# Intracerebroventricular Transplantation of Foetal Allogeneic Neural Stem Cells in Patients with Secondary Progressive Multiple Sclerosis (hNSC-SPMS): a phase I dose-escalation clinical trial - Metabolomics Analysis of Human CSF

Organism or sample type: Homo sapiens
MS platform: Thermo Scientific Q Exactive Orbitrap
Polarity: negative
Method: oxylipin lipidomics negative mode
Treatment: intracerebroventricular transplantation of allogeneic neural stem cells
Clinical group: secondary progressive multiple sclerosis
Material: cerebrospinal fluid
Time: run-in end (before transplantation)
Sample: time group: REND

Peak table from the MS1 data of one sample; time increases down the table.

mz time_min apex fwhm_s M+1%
270.0787 2.45 1.2e5 2 20
369.2394 2.45 6.8e4 2 -
185.0421 2.45 2.6e4 95 -
175.9587 2.46 3.4e4 99 -
327.9741 2.46 2.9e4 4 -
225.9152 2.46 2.0e4 34 -
201.1127 2.47 1.7e5 9 -
289.1659 2.47 7.6e4 2 -
236.0960 2.47 4.9e4 2 -
116.9198 2.47 4.6e4 83 -
125.0596 2.47 1.9e4 50 -
357.9241 2.48 2.3e4 72 -
301.0059 2.48 1.2e5 3 -
381.2032 2.48 7.6e4 4 -
253.9550 2.48 3.7e4 64 -
302.0054 2.48 2.4e4 2 -
282.9946 2.48 2.1e4 10 -
152.0343 2.49 8.7e4 3 -
159.1017 2.50 1.0e5 4 -
180.9230 2.50 2.8e4 79 -
296.1481 2.50 4.9e4 2 -
250.1424 2.50 3.0e4 2 -
375.0249 2.50 2.6e4 5 -
198.0588 2.51 6.2e4 2 -
182.1179 2.51 1.9e4 67 -
187.1333 2.52 5.7e4 22 -
300.0256 2.53 9.1e4 4 -
301.0233 2.53 7.4e4 3 -
367.0140 2.53 2.4e4 2 -
353.0139 2.53 2.0e4 2 -
235.9259 2.55 5.6e4 71 -
118.9256 2.55 5.8e4 5 -
166.9234 2.57 3.4e4 97 -
409.2233 2.57 2.5e4 2 -
253.1445 2.57 2.1e4 12 -
152.9775 2.58 5.2e4 71 -
237.0438 2.58 3.0e4 4 -
127.0388 2.58 2.7e4 6 -
239.1287 2.58 2.4e4 22 -
223.3745 2.58 1.9e4 2 -
359.1502 2.59 2.0e4 5 -
181.8967 2.59 2.1e4 49 -
287.1503 2.60 5.9e4 4 -
487.2551 2.61 6.3e4 3 25
417.2131 2.61 5.2e4 6 -
213.0767 2.61 1.9e4 51 -
152.0343 2.62 8.5e4 3 -
118.9255 2.62 5.9e4 2 -
309.1021 2.62 2.4e4 3 -
221.9829 2.64 1.9e4 56 -
182.9206 2.64 1.8e4 65 -
271.1554 2.65 5.3e4 9 -
367.1586 2.65 4.2e4 2 -
287.0446 2.65 2.3e5 2 -
211.0459 2.65 2.0e5 2 -
242.0378 2.65 1.9e5 2 -
243.0357 2.65 1.4e5 2 -
168.9985 2.65 9.7e4 2 -
118.9256 2.65 6.2e4 3 -
151.9875 2.65 5.0e4 3 -
343.9619 2.65 3.3e4 2 -
411.2390 2.65 3.2e4 7 -
277.0159 2.65 2.8e4 2 -
152.9672 2.65 2.7e4 2 -
385.9617 2.65 2.4e4 2 -
213.0253 2.65 2.1e4 2 -
270.2156 2.65 2.0e4 87 -
193.0899 2.66 7.0e4 3 -
152.9846 2.66 3.5e4 3 -
288.0436 2.66 3.3e4 2 -
289.0413 2.66 2.3e4 2 -
285.1709 2.67 2.2e4 12 -
297.1473 2.67 1.5e5 2 16
223.3751 2.67 2.2e4 4 -
222.6798 2.67 1.9e4 3 -
148.9487 2.67 1.9e4 60 -
158.8922 2.68 4.4e4 149 -
197.0198 2.68 2.0e4 5 -
118.9256 2.71 5.2e4 3 -
355.1767 2.71 1.9e4 5 -
243.0695 2.72 8.3e4 2 -
215.1285 2.73 1.7e5 8 12
339.1815 2.73 2.2e4 2 -
223.1100 2.74 5.1e4 3 -
237.1106 2.74 2.6e4 7 -
303.1814 2.75 9.6e4 2 -
176.9614 2.75 2.0e4 36 -
431.2288 2.77 1.5e5 3 26
303.9888 2.77 9.4e4 72 -
245.0831 2.77 3.6e4 2 -
453.2109 2.77 2.5e4 7 -
208.0612 2.77 2.4e4 8 -
309.0882 2.78 3.1e4 2 -
353.1177 2.78 2.6e4 5 -
223.3753 2.79 2.5e4 3 -
257.1758 2.79 3.4e4 94 -
127.0388 2.79 2.8e4 15 -
352.2244 2.80 5.1e4 2 -
322.0834 2.80 2.4e4 2 -
190.0107 2.81 2.1e4 64 -
264.1582 2.81 1.9e5 3 -
300.1349 2.81 9.9e4 3 -
225.1493 2.81 6.7e4 3 -
354.1900 2.81 3.8e4 2 -
378.1510 2.81 3.7e4 2 -
326.1288 2.81 3.6e4 3 -
345.0990 2.81 3.0e4 2 -
302.1320 2.81 3.0e4 2 -
237.0438 2.81 2.8e4 4 -
344.1013 2.81 2.6e4 2 -
209.0666 2.82 5.1e4 76 -
196.1337 2.83 2.0e4 3 -
249.9781 2.83 1.5e5 70 9
226.9867 2.83 5.8e4 5 -
201.1491 2.83 3.6e4 14 -
240.0635 2.84 5.8e4 20 -
300.0256 2.85 1.4e5 2 -
166.0499 2.85 4.7e4 5 -
345.0321 2.85 4.5e4 2 -
353.0138 2.85 3.3e4 2 -
339.9195 2.85 2.1e4 65 -
301.0233 2.86 1.0e5 2 -
367.0139 2.86 3.7e4 2 -
287.1504 2.86 2.3e4 12 -
301.1659 2.89 4.0e4 4 -
197.1540 2.89 2.1e4 3 -
251.0960 2.91 4.4e4 5 -
179.0706 2.95 6.5e4 3 -
209.0815 2.95 2.5e4 3 -
304.0398 2.98 3.3e4 4 -
199.1333 2.98 9.4e4 101 -
269.1396 2.98 2.4e4 4 -
173.1175 2.99 1.0e5 19 -
273.1709 3.00 7.0e4 12 -
240.0635 3.00 5.4e4 5 -
221.0816 3.02 2.1e5 8 13
304.9646 3.02 2.3e4 2 -
377.0040 3.02 1.9e4 2 -
289.0694 3.03 4.7e4 8 -
159.8929 3.03 7.2e4 150 -
347.0112 3.03 4.1e4 2 -
302.0049 3.04 6.1e4 3 -
281.1370 3.04 4.9e4 7 -
303.0026 3.04 4.5e4 3 -
282.9950 3.04 4.5e4 4 -
118.9256 3.05 5.5e4 15 -
204.9399 3.05 2.5e4 68 -
299.1865 3.06 3.2e4 7 -
329.2336 3.06 2.5e4 5 -
255.1602 3.06 2.3e4 28 -
162.8925 3.07 1.1e5 150 -
211.1334 3.07 2.8e4 26 -
317.1969 3.08 1.0e5 2 -
375.0246 3.09 1.6e5 3 26
357.0140 3.09 7.9e4 4 26
229.1442 3.10 1.5e5 5 14
127.0388 3.10 2.5e4 13 -
251.1264 3.10 2.5e4 5 -
176.9614 3.10 1.9e4 22 -
315.0580 3.11 1.7e5 3 -
295.1551 3.11 8.4e4 3 18
351.0345 3.11 7.5e4 2 -
291.0160 3.11 6.9e4 2 -
403.9460 3.11 5.9e4 2 -
300.0429 3.11 4.3e4 2 -
413.9747 3.11 4.1e4 2 -
439.1529 3.11 4.0e4 8 -
316.0572 3.11 3.5e4 2 -
385.0211 3.11 3.4e4 2 -
353.0313 3.11 3.1e4 2 -
405.9429 3.11 2.9e4 2 -
359.0221 3.11 2.0e4 2 -
223.3750 3.11 2.0e4 16 -
317.0543 3.11 2.6e4 2 -
365.0345 3.11 1.9e4 2 -
221.1180 3.12 1.2e5 7 11
195.1020 3.12 2.1e4 4 -
239.0921 3.13 5.6e4 3 -
249.1131 3.14 4.9e4 6 -
359.2552 3.14 2.1e4 2 -
256.1918 3.16 1.2e5 2 14
289.1058 3.16 3.5e4 7 -
218.1186 3.16 2.5e4 3 -
259.1187 3.19 2.1e4 4 -
195.1384 3.21 3.0e4 3 -
215.1648 3.21 6.9e4 9 -
315.1813 3.22 2.1e5 3 18
337.1635 3.22 3.9e4 3 -
209.1542 3.23 1.8e5 3 15
253.1445 3.23 8.6e4 3 -
324.2180 3.23 5.3e4 3 -
321.1319 3.23 2.7e4 3 -
271.1915 3.25 2.7e4 10 -
327.1816 3.27 3.0e4 16 -
427.0324 3.27 2.2e4 3 -
193.0863 3.27 1.2e5 3 -
127.0387 3.27 2.6e4 9 -
359.0217 3.28 5.3e4 3 -
255.0545 3.28 4.6e4 2 -
301.0234 3.28 4.2e4 7 -
